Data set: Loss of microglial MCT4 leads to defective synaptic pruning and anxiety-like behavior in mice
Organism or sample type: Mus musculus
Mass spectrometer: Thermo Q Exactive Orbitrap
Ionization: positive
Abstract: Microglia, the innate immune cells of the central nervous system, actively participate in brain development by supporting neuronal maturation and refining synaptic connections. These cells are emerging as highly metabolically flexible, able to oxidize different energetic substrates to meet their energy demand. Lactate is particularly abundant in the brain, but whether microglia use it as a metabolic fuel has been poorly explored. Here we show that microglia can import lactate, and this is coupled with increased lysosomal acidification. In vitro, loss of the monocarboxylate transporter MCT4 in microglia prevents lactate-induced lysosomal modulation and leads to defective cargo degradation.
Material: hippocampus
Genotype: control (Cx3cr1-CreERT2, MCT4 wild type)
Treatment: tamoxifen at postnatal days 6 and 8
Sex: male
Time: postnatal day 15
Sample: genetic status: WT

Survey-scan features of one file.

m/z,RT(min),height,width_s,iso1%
349.934,0.73,1.8e5,5,-
133.927,0.73,1.3e5,2,-
296.056,0.73,1.3e5,9,-
177.534,0.73,1.2e5,4,-
347.025,0.73,1.1e5,5,-
127.076,0.73,1.1e5,64,-
166.026,0.73,9.9e4,4,-
154.996,0.73,9.9e4,2,-
270.933,0.73,9.2e4,3,-
192.987,0.73,9.1e4,5,-
232.013,0.73,8.0e4,2,-
97.969,0.73,2.4e5,6,-
162.034,0.73,1.3e5,5,-
301.996,0.73,1.3e5,2,-
110.024,0.73,1.3e5,5,-
109.029,0.73,1.0e5,5,-
425.929,0.73,9.4e4,9,-
327.952,0.74,4.5e5,10,-
225.956,0.74,2.4e5,5,-
353.006,0.74,1.6e5,5,-
193.029,0.74,1.5e5,10,-
106.520,0.74,9.6e4,6,-
126.537,0.75,4.1e5,10,-
113.968,0.75,7.3e4,8,-
112.007,0.75,2.7e5,5,-
90.009,0.75,2.4e5,3,-
222.012,0.75,1.6e5,4,-
110.016,0.75,1.4e5,6,-
83.517,0.75,6.4e4,3,-
142.991,0.75,5.8e4,4,-
134.040,0.76,5.6e5,6,-
135.003,0.76,5.2e5,9,-
142.948,0.76,4.0e5,6,-
158.013,0.76,3.5e5,6,-
160.006,0.76,2.3e5,4,-
130.018,0.76,2.0e5,6,-
209.984,0.76,1.9e5,5,-
275.935,0.76,1.8e5,6,-
332.934,0.76,1.8e5,6,-
232.961,0.76,1.7e5,7,-
202.485,0.76,1.6e5,4,-
283.962,0.76,1.4e5,8,-
153.034,0.76,1.4e5,5,-
140.996,0.76,1.2e5,8,-
210.471,0.76,1.1e5,4,-
267.989,0.76,9.8e4,9,-
232.466,0.76,8.7e4,7,-
191.935,0.76,7.6e4,25,-
212.043,0.76,7.5e4,4,-
238.000,0.76,7.6e4,3,-
409.956,0.76,7.1e4,5,-
181.971,0.76,7.0e4,2,-
95.031,0.77,1.7e5,7,-
211.941,0.77,5.4e5,47,-
86.026,0.77,4.2e5,7,-
130.534,0.77,8.6e4,5,-
106.539,0.78,3.0e5,6,-
130.509,0.78,2.6e5,8,-
104.964,0.78,2.4e5,8,-
126.987,0.78,2.0e5,5,-
230.010,0.78,1.6e5,10,-
110.017,0.78,1.3e5,5,-
236.957,0.78,1.1e5,5,-
393.018,0.78,9.4e4,4,-
164.930,0.78,7.9e4,4,-
484.978,0.78,6.3e4,3,-
305.944,0.78,5.4e4,2,-
235.031,0.78,2.3e5,5,-
428.028,0.78,1.3e5,4,-
242.935,0.78,8.5e4,8,-
125.071,0.78,7.3e4,4,-
351.059,0.78,6.5e4,8,-
123.058,0.79,6.4e5,2,-
229.975,0.79,5.9e5,7,-
195.968,0.79,4.8e5,47,-
177.958,0.79,4.2e5,8,-
386.047,0.79,2.5e5,8,-
182.029,0.79,1.7e5,5,-
500.951,0.79,1.3e5,7,-
212.946,0.79,1.3e5,9,-
223.523,0.79,1.1e5,8,-
448.979,0.79,9.5e4,8,-
178.992,0.79,7.5e4,3,-
207.986,0.79,6.6e4,3,-
287.889,0.79,6.5e4,2,-
189.980,0.79,5.5e4,5,-
130.978,0.79,5.1e4,2,-
222.504,0.79,2.9e5,6,-
444.001,0.79,2.7e5,6,-
214.003,0.79,2.4e5,10,-
146.981,0.79,2.0e5,11,-
90.009,0.79,1.9e5,2,-
214.518,0.79,1.4e5,7,-
154.984,0.79,1.1e5,10,-
164.991,0.79,6.8e4,9,-
286.925,0.79,6.0e4,2,-
490.073,0.79,5.7e4,2,-
697.101,0.79,5.5e4,3,-
239.936,0.80,2.1e5,21,-
288.942,0.80,1.4e5,11,-
168.013,0.80,1.1e5,5,-
111.024,0.80,6.8e4,4,-
272.970,0.80,5.8e4,3,-
222.023,0.81,7.4e4,3,-
243.017,0.81,1.1e5,6,-
144.020,0.81,7.5e4,2,-
102.037,0.81,6.2e4,4,-
76.076,0.82,1.0e5,9,-
116.510,0.82,9.1e4,6,-
228.991,0.82,6.4e4,4,-
363.996,0.82,5.5e4,3,-
310.087,0.82,6.7e5,3,10
613.160,0.82,2.5e5,2,31
194.036,0.82,1.8e5,3,-
173.523,0.82,1.2e5,3,-
326.057,0.82,1.1e5,2,-
308.110,0.82,9.5e4,2,-
233.059,0.82,7.9e4,2,-
346.038,0.82,7.7e4,1,-
95.044,0.82,7.4e4,2,-
173.001,0.82,7.2e4,10,-
190.988,0.82,6.3e4,4,-
289.034,0.82,5.3e4,3,-
308.583,0.82,4.6e4,2,-
334.043,0.83,9.1e4,4,-
182.528,0.83,7.3e4,2,-
213.019,0.83,5.7e5,4,-
203.996,0.83,3.3e5,4,-
295.066,0.83,3.3e5,2,-
123.060,0.83,2.9e5,5,-
135.048,0.83,2.9e5,3,-
246.019,0.83,2.0e5,5,-
334.076,0.83,2.0e5,2,-
149.033,0.83,1.7e5,4,-
218.024,0.83,1.7e5,3,-
182.104,0.83,1.6e5,3,-
297.962,0.83,1.6e5,5,-
242.502,0.83,1.4e5,2,-
503.000,0.83,1.4e5,2,-
260.008,0.83,1.4e5,3,-
254.045,0.83,1.2e5,4,-
281.528,0.83,1.2e5,5,-
275.981,0.83,1.2e5,3,-
274.972,0.83,1.2e5,4,-
312.028,0.83,1.1e5,4,-
269.006,0.83,9.7e4,4,-
326.016,0.83,9.3e4,2,-
341.989,0.83,8.9e4,3,-
174.516,0.83,8.9e4,6,-
301.034,0.83,8.6e4,5,-
347.040,0.83,8.6e4,2,-
119.035,0.83,8.4e4,3,-
250.488,0.83,8.2e4,1,-
228.493,0.83,7.5e4,2,-
157.537,0.83,7.1e4,3,-
123.063,0.83,6.6e4,4,-
329.990,0.83,6.2e4,2,-
262.062,0.83,6.1e4,4,-
411.032,0.83,5.7e4,1,-
256.103,0.83,5.6e4,3,-
389.051,0.84,5.7e5,2,-
133.032,0.84,5.3e5,2,-
373.086,0.84,4.7e5,2,-
211.039,0.84,3.8e5,9,-
123.051,0.84,3.1e5,5,-
170.013,0.84,2.8e5,6,-
225.016,0.84,2.4e5,11,-
320.007,0.84,2.3e5,3,-
136.005,0.84,1.7e5,4,-
290.045,0.84,1.6e5,3,-
318.999,0.84,1.5e5,2,-
578.022,0.84,1.5e5,3,-
395.068,0.84,1.4e5,2,-
427.005,0.84,1.3e5,2,-
137.525,0.84,1.3e5,3,-
304.034,0.84,1.3e5,2,-
487.027,0.84,1.2e5,2,-
190.003,0.84,1.2e5,3,-
232.013,0.84,1.2e5,6,-
181.006,0.84,1.1e5,8,-
187.985,0.84,9.8e4,5,-
174.024,0.84,9.8e4,2,-
208.999,0.84,7.2e4,2,-
375.062,0.84,7.0e4,2,-
70.029,0.84,7.0e4,2,-
273.039,0.84,6.6e4,2,-
166.991,0.84,5.9e4,4,-
124.040,0.84,5.4e4,25,-
182.014,0.84,5.4e4,3,-
152.521,0.84,1.8e5,3,-
188.023,0.84,1.5e5,4,-
103.521,0.84,1.1e5,3,-
233.982,0.84,1.1e5,2,-
231.029,0.84,8.1e4,7,-
233.113,0.84,6.6e4,1,-
94.515,0.84,6.3e4,3,-
165.499,0.84,5.1e4,3,-
113.035,0.85,5.6e5,3,-
185.985,0.85,5.4e5,10,-
215.016,0.85,3.4e5,6,-
106.023,0.85,2.4e5,6,-
216.018,0.85,2.3e5,10,-
174.992,0.85,1.9e5,7,-
130.526,0.85,1.8e5,2,-
202.029,0.85,1.8e5,9,-
205.029,0.85,1.6e5,2,-
199.017,0.85,1.5e5,7,-
156.518,0.85,1.4e5,5,-
231.991,0.85,1.3e5,4,-
152.002,0.85,1.3e5,9,-
190.964,0.85,1.3e5,4,-
220.507,0.85,1.2e5,3,-
193.002,0.85,9.5e4,4,-
345.002,0.85,8.0e4,3,-
125.516,0.85,7.4e4,5,-
115.530,0.85,6.9e4,2,-
182.993,0.85,6.5e4,2,-
207.980,0.85,6.3e4,3,-
229.155,0.85,5.2e4,2,-
115.029,0.86,5.7e5,7,-
245.077,0.86,1.9e5,3,-
349.118,0.86,1.6e5,4,-
230.983,0.86,1.3e5,5,-
174.034,0.86,1.3e5,10,-
183.042,0.86,1.1e5,3,-
268.104,0.86,2.7e5,5,-
147.044,0.86,1.3e5,6,-
190.988,0.86,6.4e4,7,-
277.032,0.86,6.0e4,3,-
310.996,0.86,5.7e4,4,-
165.055,0.87,5.0e5,6,-
123.044,0.87,2.8e5,6,-
90.008,0.87,1.7e5,4,-
287.980,0.87,1.6e5,8,-
119.049,0.87,1.4e5,6,-
133.515,0.87,1.0e5,4,-
248.149,0.87,8.7e4,3,-
146.042,0.87,7.7e4,3,-
210.061,0.87,6.8e4,7,-
427.109,0.87,6.8e4,2,-
154.028,0.87,6.7e4,4,-
315.943,0.87,5.8e4,4,-
172.977,0.87,6.5e5,14,-
190.071,0.87,1.8e5,6,-
212.053,0.87,1.4e5,6,-
331.915,0.87,1.2e5,9,-
229.032,0.87,9.7e4,7,-
267.059,0.87,6.7e4,3,-
157.021,0.87,5.0e4,7,-
196.974,0.87,5.0e4,1,-
121.966,0.88,7.9e4,53,-
132.520,0.88,5.8e4,2,-
152.014,0.88,4.6e4,2,-
102.030,0.89,9.0e4,6,-
242.983,0.89,6.6e4,14,-
170.033,0.89,5.8e4,5,-
264.990,0.89,5.4e4,3,-
370.053,0.89,5.0e4,2,-
307.044,0.89,3.1e5,8,-
115.964,0.89,1.8e5,6,-
199.181,0.89,4.0e4,4,-
169.123,0.90,4.5e4,8,-
90.009,0.91,2.0e5,2,-
70.065,0.91,7.0e4,9,-
196.009,0.91,6.0e4,6,-
166.058,0.91,5.7e4,5,-
154.059,0.91,1.8e5,10,-
136.048,0.91,1.6e5,13,-
437.134,0.91,4.2e4,2,-
91.524,0.92,1.1e5,46,-
83.063,0.92,6.5e4,4,-
190.053,0.92,6.3e4,7,-
195.138,0.92,4.8e4,3,-
108.518,0.92,4.6e4,3,-
115.980,0.92,4.4e4,6,-
117.982,0.93,5.9e4,11,-
172.026,0.93,5.6e4,4,-
306.102,0.93,2.2e5,8,-
181.032,0.93,1.2e5,4,-
98.509,0.93,1.0e5,4,-
400.044,0.93,1.0e5,8,-
238.928,0.93,9.4e4,33,-
172.953,0.93,7.5e4,20,-
221.015,0.93,5.8e4,5,-
213.979,0.93,5.6e4,15,-
137.051,0.93,4.8e4,3,-
155.013,0.93,4.7e4,4,-
125.096,0.93,4.6e4,13,-
129.091,0.93,4.1e4,5,-
97.065,0.93,3.7e4,4,-
126.956,0.93,3.5e4,2,-
192.540,0.95,4.0e5,8,12
245.161,0.95,3.8e4,2,-
200.526,0.96,4.4e5,7,-
284.099,0.96,3.5e5,4,-
152.057,0.96,3.0e5,7,-
359.018,0.96,1.5e5,9,-
353.041,0.96,7.2e4,2,-
180.012,0.96,6.9e4,5,-
314.146,0.96,5.9e4,4,-
163.027,0.96,4.8e4,2,-
384.072,0.96,4.1e4,2,-
313.052,0.96,3.9e4,2,-
343.045,0.96,3.8e4,2,-
369.013,0.96,1.3e5,2,-
174.535,0.96,1.3e5,5,-
559.151,0.96,9.0e4,3,-
257.046,0.96,8.3e4,3,-
133.050,0.96,6.6e4,6,-
77.001,0.96,5.3e4,24,-
155.071,0.96,3.9e4,3,-
273.018,0.97,9.3e4,3,-
189.018,0.97,7.6e4,5,-
410.039,0.97,6.2e4,5,-
81.015,0.97,5.9e4,16,-
275.934,0.97,5.8e4,23,-
287.087,0.97,5.4e4,2,-
187.127,0.97,4.6e4,44,-
115.039,0.97,3.1e4,1,-
110.016,0.98,1.5e5,12,-
232.027,0.98,4.2e4,6,-
130.492,0.98,3.5e4,2,-
322.077,0.98,2.8e5,5,-
241.155,0.98,2.7e5,11,10
186.981,0.98,1.6e5,55,-
344.059,0.98,1.3e5,5,-
236.957,0.98,9.2e4,25,-
201.028,0.98,8.9e4,7,-
181.993,0.98,7.6e4,52,-
252.990,0.98,7.5e4,7,-
154.486,0.98,6.3e4,4,-
222.023,0.98,4.8e4,8,-
136.931,0.98,4.6e4,18,-
179.991,0.98,4.3e4,4,-
225.132,0.98,4.1e4,3,-
176.038,0.99,4.9e5,7,-
184.986,0.99,3.6e5,55,-
154.984,0.99,1.6e5,12,-
117.960,0.99,1.4e5,55,-
154.985,0.99,1.2e5,8,-
182.977,0.99,9.1e4,16,-
209.015,0.99,5.7e4,7,-
82.019,0.99,4.6e4,13,-
135.970,0.99,4.0e4,7,-
199.181,0.99,3.6e4,2,-
109.101,1.00,6.8e4,25,-
94.065,1.00,5.2e4,20,-
265.951,1.00,4.1e4,2,-
197.985,1.00,4.0e4,3,-
100.011,1.00,3.9e5,52,-
100.510,1.01,2.7e5,51,-
285.893,1.01,4.0e4,5,-
230.009,1.01,5.3e4,8,-
133.105,1.02,3.8e5,6,-
153.998,1.02,1.9e5,44,-
314.091,1.02,1.7e5,2,-
119.001,1.02,1.4e5,42,-
183.986,1.02,1.1e5,3,-
133.975,1.02,9.0e4,19,-
229.155,1.02,7.0e4,8,-
237.955,1.02,5.3e4,24,-
97.065,1.02,4.4e4,8,-
99.081,1.02,4.3e4,21,-
159.962,1.02,4.2e4,6,-
227.128,1.02,3.9e4,4,-
209.974,1.02,3.8e4,5,-
115.964,1.02,3.1e5,51,-
153.066,1.02,7.9e4,6,-
161.970,1.02,4.9e4,11,-
195.138,1.02,4.6e4,19,-
155.070,1.02,3.0e4,2,-
175.048,1.04,1.0e5,4,-
254.949,1.04,3.4e4,4,-
141.965,1.04,3.3e4,4,-
162.059,1.04,1.1e5,6,-
151.097,1.04,4.4e4,4,-
110.016,1.05,1.9e5,9,-
173.078,1.05,1.1e5,6,-
182.977,1.05,8.8e4,6,-
137.000,1.05,4.9e4,20,-
215.139,1.05,4.2e4,3,-
242.873,1.05,3.9e4,2,-
97.040,1.05,3.4e4,3,-
150.128,1.05,3.3e4,4,-
229.907,1.05,3.3e4,2,-
129.959,1.05,3.2e4,2,-
68.993,1.05,3.3e5,23,-
218.139,1.05,1.6e5,5,-
164.930,1.05,1.2e5,33,-
262.165,1.05,1.0e5,4,-
154.967,1.05,6.1e4,50,-
141.994,1.05,4.5e4,10,-
141.051,1.05,4.1e4,5,-
143.959,1.05,3.9e4,8,-
195.121,1.05,3.6e4,4,-
417.847,1.05,3.3e4,3,-
153.033,1.05,2.9e4,5,-
130.492,1.06,4.1e4,2,-
98.961,1.06,3.5e4,11,-
182.978,1.06,6.8e4,3,-
